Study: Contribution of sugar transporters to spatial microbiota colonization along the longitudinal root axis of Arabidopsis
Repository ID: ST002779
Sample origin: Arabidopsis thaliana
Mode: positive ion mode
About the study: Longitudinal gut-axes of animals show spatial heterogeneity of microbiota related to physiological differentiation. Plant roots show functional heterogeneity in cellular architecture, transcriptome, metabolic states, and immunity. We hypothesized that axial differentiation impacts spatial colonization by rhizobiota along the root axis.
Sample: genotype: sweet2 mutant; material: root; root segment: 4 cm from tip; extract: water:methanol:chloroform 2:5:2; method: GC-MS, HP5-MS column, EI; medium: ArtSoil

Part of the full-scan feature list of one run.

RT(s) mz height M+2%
1023 238.2 1.6e3 -
1023 102.0 1.6e3 -
1023 108.0 1.5e3 -
1023 265.1 1.4e3 -
1023 138.1 1.4e3 -
1023 205.0 1.3e3 -
1023 114.0 1.2e3 -
1023 196.1 1.2e3 -
1023 182.0 1.2e3 -
1023 327.2 1.0e4 14
1023 311.2 7.6e3 -
1023 121.1 7.1e3 -
1023 174.0 6.0e3 -
1023 285.2 5.9e3 -
1023 82.1 5.2e3 -
1023 139.1 3.3e3 -
1023 230.1 2.9e3 -
1023 140.0 2.4e3 -
1023 181.1 2.4e3 -
1023 237.2 2.2e3 -
1023 286.1 2.1e3 -
1023 163.0 2.0e3 -
1023 151.0 1.6e3 -
1023 195.1 1.6e3 -
1023 267.0 1.5e3 -
1023 92.0 1.3e3 -
1025 291.0 1.2e3 -
1025 217.1 4.4e3 -
1025 317.1 3.3e3 -
1025 191.1 7.5e3 -
1025 204.1 3.8e3 -
1025 239.0 2.9e3 -
1025 270.1 2.9e3 -
1025 345.1 2.5e3 -
1025 305.1 2.3e3 -
1025 169.0 2.0e3 -
1025 225.0 1.8e3 -
1025 308.0 1.4e3 -
1026 211.0 1.0e4 -
1026 422.1 4.4e3 18
1026 369.1 3.3e3 -
1026 318.1 3.2e3 18
1026 587.3 3.0e3 -
1026 394.0 1.6e3 -
1026 142.0 1.5e3 -
1026 389.1 1.4e3 -
1026 398.1 3.5e3 20
1026 373.0 1.8e3 -
1026 407.1 1.7e3 -
1026 497.1 1.7e3 -
1026 433.2 1.6e3 -
1026 387.1 1.6e3 -
1026 370.1 1.8e3 -
1026 331.0 1.3e3 -
1027 156.1 7.2e3 -
1027 100.0 2.4e3 -
1027 326.1 1.7e3 -
1027 242.1 8.7e3 -
1027 128.0 5.5e3 -
1027 183.1 4.7e3 -
1027 325.1 4.6e3 -
1027 218.0 2.2e3 -
1027 210.0 1.7e3 -
1027 216.0 1.5e3 -
1027 274.0 1.3e3 23
1027 259.0 1.2e3 -
1027 297.1 1.6e3 -
1027 184.0 1.5e3 -
1027 516.2 1.5e3 -
1027 179.0 1.4e3 -
1027 324.1 1.2e3 -
1032 394.1 1.5e3 -
1032 305.1 1.4e3 -
1032 333.1 9.4e3 24
1032 103.0 6.2e3 -
1032 172.0 1.9e3 -
1032 189.0 1.5e3 -
1032 364.1 1.3e3 -
1032 393.1 1.3e3 -
1032 221.1 1.2e3 -
1036 253.0 2.2e3 -
1037 206.0 1.2e3 -
1037 209.0 3.8e3 -
1037 370.1 1.8e3 -
1037 325.9 1.7e3 -
1037 267.0 6.8e3 20
1037 401.0 6.0e3 -
1037 326.9 5.2e3 23
1037 369.1 3.6e3 -
1037 265.0 3.4e3 -
1037 205.0 2.9e3 -
1037 399.0 2.8e3 -
1037 504.1 2.4e3 -
1037 279.0 2.2e3 -
1037 489.1 2.2e3 -
1037 417.0 2.0e3 15
1037 535.0 1.9e3 -
1037 339.0 1.9e3 -
1037 459.0 1.8e3 -
1037 265.9 1.2e3 -
